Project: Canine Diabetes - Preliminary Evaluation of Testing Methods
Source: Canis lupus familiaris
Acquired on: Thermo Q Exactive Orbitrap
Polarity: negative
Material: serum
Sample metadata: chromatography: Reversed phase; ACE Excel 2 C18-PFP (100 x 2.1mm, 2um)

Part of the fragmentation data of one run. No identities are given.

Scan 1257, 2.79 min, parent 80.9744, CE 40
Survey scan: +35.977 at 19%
57.4743 100
72.4356 91

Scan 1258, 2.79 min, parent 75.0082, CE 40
72.9926 6
75.0082 100

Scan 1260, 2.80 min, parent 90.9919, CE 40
60.9925 100
61.9960 47
62.9966 95
72.9925 24
90.9922 56

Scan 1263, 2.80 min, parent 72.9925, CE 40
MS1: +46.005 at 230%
63.0696 2
72.9927 100

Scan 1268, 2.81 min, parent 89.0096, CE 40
60.9924 100

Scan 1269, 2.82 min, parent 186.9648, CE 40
60.9926 30
88.9537 4
88.9878 100
92.0845 5
96.9596 4
123.0255 4
132.9180 6
142.9286 4

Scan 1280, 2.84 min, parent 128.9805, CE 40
60.9924 14
69.0396 8
86.0086 7
88.9876 100
92.0840 8
110.9701 56

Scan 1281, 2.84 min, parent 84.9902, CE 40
57.9927 100

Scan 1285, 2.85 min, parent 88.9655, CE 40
60.9924 100

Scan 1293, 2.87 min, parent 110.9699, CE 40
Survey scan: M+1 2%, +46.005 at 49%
78.9588 100
90.7658 67

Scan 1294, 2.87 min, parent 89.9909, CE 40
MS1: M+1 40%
60.9924 100
61.9958 5
89.9912 6

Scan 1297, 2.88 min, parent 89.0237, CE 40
60.9924 100

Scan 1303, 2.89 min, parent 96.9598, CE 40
78.9585 100
96.9599 75

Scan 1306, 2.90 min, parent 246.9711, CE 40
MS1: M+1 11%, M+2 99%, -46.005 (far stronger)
112.9860 18
116.9826 100
128.9679 21
138.9649 22

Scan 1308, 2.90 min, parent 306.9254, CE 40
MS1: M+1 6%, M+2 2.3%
90.9710 31
144.9456 100
216.9305 14

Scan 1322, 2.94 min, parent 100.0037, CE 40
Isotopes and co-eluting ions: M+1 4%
72.9925 100
100.0037 14

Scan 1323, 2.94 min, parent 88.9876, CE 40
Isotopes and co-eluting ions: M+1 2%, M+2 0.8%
60.9925 100
88.9876 68

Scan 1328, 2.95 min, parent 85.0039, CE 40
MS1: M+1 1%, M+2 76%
57.9928 7
85.0039 100

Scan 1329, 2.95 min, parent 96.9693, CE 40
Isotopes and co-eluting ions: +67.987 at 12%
78.9585 100
96.9691 16

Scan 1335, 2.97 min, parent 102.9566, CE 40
57.0338 34
59.0132 100
73.0292 4

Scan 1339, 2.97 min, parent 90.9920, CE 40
60.9924 100
61.9959 55
62.9967 95
72.9926 25
76.8797 11
90.9921 74

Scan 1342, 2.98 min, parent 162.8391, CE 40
59.0133 23
72.9925 11
73.0289 7
100.9880 5
118.9926 35
162.8391 100

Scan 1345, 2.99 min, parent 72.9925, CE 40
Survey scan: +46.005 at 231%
65.2818 2
72.9926 100

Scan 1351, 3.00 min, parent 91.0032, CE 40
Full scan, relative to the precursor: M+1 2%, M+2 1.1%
60.9924 64
61.9959 68
62.9967 100
72.9928 58

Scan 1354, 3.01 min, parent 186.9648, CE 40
60.9926 18
79.0928 3
88.9877 100
114.0929 3
132.9179 5
164.9333 4

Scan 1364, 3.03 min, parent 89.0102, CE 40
60.9924 100

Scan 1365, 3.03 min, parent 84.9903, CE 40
55.0614 16
57.9927 100

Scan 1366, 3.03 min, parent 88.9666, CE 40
60.9924 100

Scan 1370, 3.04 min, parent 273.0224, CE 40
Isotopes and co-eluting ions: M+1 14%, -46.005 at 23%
92.0854 100
110.9701 88
117.0564 74
168.7976 83

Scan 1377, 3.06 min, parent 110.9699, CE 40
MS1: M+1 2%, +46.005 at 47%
53.9730 91
92.0836 100
95.0687 85

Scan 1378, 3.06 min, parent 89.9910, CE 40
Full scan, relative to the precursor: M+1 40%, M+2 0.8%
60.9924 100
61.9959 5
89.9911 5

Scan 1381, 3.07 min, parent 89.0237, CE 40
60.9925 100

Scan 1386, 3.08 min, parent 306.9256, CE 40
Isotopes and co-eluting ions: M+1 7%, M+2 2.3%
90.9711 32
144.9456 100
216.9306 12

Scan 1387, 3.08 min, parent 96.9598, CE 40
78.9585 100
79.9568 3
96.9599 60

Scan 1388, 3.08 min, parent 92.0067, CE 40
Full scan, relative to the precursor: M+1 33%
55.0492 10
60.9926 25
62.9968 100
65.0139 100
72.9925 24
73.0050 11

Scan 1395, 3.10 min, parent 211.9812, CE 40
50.5334 49
58.4539 57
59.1484 49
60.2398 48
72.9925 100
75.4667 55
88.9878 76
92.0854 71
101.5995 53
121.3656 60

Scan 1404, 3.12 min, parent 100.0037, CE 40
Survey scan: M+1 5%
72.9925 100
100.0037 13

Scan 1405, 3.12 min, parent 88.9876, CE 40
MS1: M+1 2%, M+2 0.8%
60.9924 100
88.9876 67

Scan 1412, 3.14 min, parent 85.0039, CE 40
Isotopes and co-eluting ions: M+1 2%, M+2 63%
57.9927 6
67.8840 1
76.0957 1
78.9629 1
85.0039 100

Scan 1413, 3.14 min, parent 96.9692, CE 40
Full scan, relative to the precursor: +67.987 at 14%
78.9585 100
96.9692 17
